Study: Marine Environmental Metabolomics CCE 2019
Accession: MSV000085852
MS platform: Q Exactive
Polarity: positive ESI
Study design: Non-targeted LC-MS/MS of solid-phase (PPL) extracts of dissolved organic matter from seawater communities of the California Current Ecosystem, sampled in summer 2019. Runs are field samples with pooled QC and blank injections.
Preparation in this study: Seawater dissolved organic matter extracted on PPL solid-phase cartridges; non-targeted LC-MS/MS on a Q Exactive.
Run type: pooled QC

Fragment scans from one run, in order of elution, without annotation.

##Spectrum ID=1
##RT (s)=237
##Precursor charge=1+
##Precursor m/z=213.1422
peak_mz	relative abundance
213.1420	100
197.1106	12
195.1314	21
195.1015	1
179.1003	7
167.1071	1
149.0966	1
147.0225	3
145.0429	36
143.9970	3
131.0272	6
129.0481	22
125.9865	2
125.8475	1
113.0167	2
95.0167	1
84.9603	4

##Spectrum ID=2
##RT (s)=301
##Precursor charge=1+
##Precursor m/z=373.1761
peak_mz	relative abundance
328.1180	12
300.0868	100
282.0761	11

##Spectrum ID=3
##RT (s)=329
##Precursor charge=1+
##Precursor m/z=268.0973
peak_mz	relative abundance
268.0957	100
212.1059	13
209.1323	3
184.1114	4
181.9076	3
172.9770	10
149.9606	3
90.9772	4
78.0440	3

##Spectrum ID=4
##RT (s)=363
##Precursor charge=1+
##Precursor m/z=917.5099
peak_mz	relative abundance
475.2313	6
314.1387	23
286.1076	51
268.0969	100
263.1644	55
219.1380	5
207.1018	54
177.1275	69
163.0751	6
121.0651	12
89.0603	3
87.0447	30

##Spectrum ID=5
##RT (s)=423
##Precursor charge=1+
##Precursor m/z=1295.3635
peak_mz	relative abundance
923.2504	9
430.0907	10
429.0919	33
371.1014	15
360.0282	25
359.0285	79
356.0708	44
355.0693	100
303.0215	9
300.0630	22
299.0613	74
286.0107	18
285.0099	55
281.0525	14
268.9779	18
259.2435	10
239.0956	17
225.0430	34
167.0552	39
149.0450	17
114.0739	12
91.0580	91

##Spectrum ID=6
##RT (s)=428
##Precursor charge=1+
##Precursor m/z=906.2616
peak_mz	relative abundance
429.0896	60
418.9948	11
415.0375	8
373.0832	7
359.0288	100
355.0698	86
342.9983	12
341.0196	10
299.0620	92
295.1042	11
285.0102	43
283.0310	10
281.0516	12
268.9792	15
239.0956	72
227.0234	11
225.0427	52
221.0845	30
167.0556	48
149.0450	35
114.0739	6
91.0580	88

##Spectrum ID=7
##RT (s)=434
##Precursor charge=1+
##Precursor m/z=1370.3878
peak_mz	relative abundance
430.0891	13
429.0895	25
371.1016	22
360.0280	29
359.0282	71
357.0674	27
356.0719	34
355.0702	96
301.0609	14
300.0623	21
299.0616	100
287.0067	12
286.0111	14
285.0097	74
283.0297	15
268.9781	28
239.0951	25
225.0434	31
167.0554	32
149.0451	18
114.0738	16
91.0579	97

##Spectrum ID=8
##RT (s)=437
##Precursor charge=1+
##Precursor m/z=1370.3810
peak_mz	relative abundance
430.0883	14
429.0890	29
371.1018	21
361.0263	18
360.0291	23
359.0284	78
357.0694	26
356.0706	42
355.0704	100
300.0629	23
299.0620	86
286.0108	20
285.0096	65
281.0526	14
268.9797	17
239.0941	26
225.0431	36
223.0639	11
167.0558	41
149.0452	25
114.0739	13
91.0579	98

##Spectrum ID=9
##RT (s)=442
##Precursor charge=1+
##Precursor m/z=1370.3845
peak_mz	relative abundance
431.0865	11
430.0880	18
429.0879	25
371.1028	22
361.0256	18
360.0279	19
359.0292	69
357.0675	26
356.0709	44
355.0698	93
301.0607	14
300.0620	22
299.0616	76
286.0101	18
285.0092	75
268.9790	22
239.0955	20
225.0429	28
167.0556	33
149.0450	22
114.0737	14
91.0580	100

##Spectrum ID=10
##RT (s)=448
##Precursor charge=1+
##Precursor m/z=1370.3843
peak_mz	relative abundance
429.0872	26
371.1006	15
360.0285	30
359.0283	80
357.0682	19
356.0696	34
355.0702	97
303.0216	14
301.0611	13
300.0634	25
299.0615	92
287.0067	15
286.0117	21
285.0095	62
281.0513	14
268.9790	23
239.0955	21
225.0439	33
167.0558	38
149.0450	30
114.0739	15
91.0579	100

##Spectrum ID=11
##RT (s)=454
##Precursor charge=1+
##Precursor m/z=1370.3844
peak_mz	relative abundance
430.0872	14
429.0906	19
371.1014	16
361.0268	14
360.0283	24
359.0276	63
357.0694	24
356.0703	32
355.0705	100
301.0589	12
300.0631	24
299.0616	79
286.0097	16
285.0096	68
281.0523	12
268.9775	14
239.0959	26
225.0432	25
167.0555	31
149.0452	28
114.0736	10
91.0579	86

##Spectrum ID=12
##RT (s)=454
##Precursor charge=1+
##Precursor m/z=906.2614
peak_mz	relative abundance
429.0890	60
415.0369	9
373.0811	9
359.0284	100
355.0696	94
344.9774	11
342.9980	10
341.0187	12
303.0212	13
299.0618	79
285.0097	44
283.0298	10
281.0516	12
268.9799	9
239.0954	76
227.0230	14
226.9507	13
225.0430	53
221.0845	32
167.0555	47
149.0452	31
91.0581	71

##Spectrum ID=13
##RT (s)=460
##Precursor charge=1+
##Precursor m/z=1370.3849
peak_mz	relative abundance
429.0894	20
371.1009	17
361.0317	14
360.0294	27
359.0288	65
357.0678	23
356.0725	42
355.0707	100
303.0218	14
301.0597	17
300.0619	14
299.0625	91
286.0097	14
285.0099	75
281.0518	14
268.9795	23
239.0956	26
225.0433	26
167.0557	32
149.0453	22
114.0739	11
91.0580	94

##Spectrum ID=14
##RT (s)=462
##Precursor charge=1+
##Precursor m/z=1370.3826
peak_mz	relative abundance
429.0917	26
371.1036	15
361.0269	13
360.0300	26
359.0282	67
357.0682	30
356.0718	29
355.0703	100
303.0207	20
300.0645	20
299.0615	70
287.0089	12
286.0111	15
285.0094	59
281.0505	15
268.9783	13
239.0955	17
225.0430	34
167.0549	31
149.0448	17
114.0736	15
91.0580	96

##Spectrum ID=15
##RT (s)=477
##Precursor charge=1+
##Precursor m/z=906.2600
peak_mz	relative abundance
429.0891	66
418.9955	17
415.0326	10
359.0291	100
355.0707	93
344.9756	12
343.0006	8
341.0172	11
324.9849	9
299.0620	98
285.0098	45
281.0520	12
268.9792	12
239.0949	75
227.0227	13
226.9524	16
225.0432	48
221.0847	37
167.0554	46
158.9645	9
149.0450	28
91.0579	80
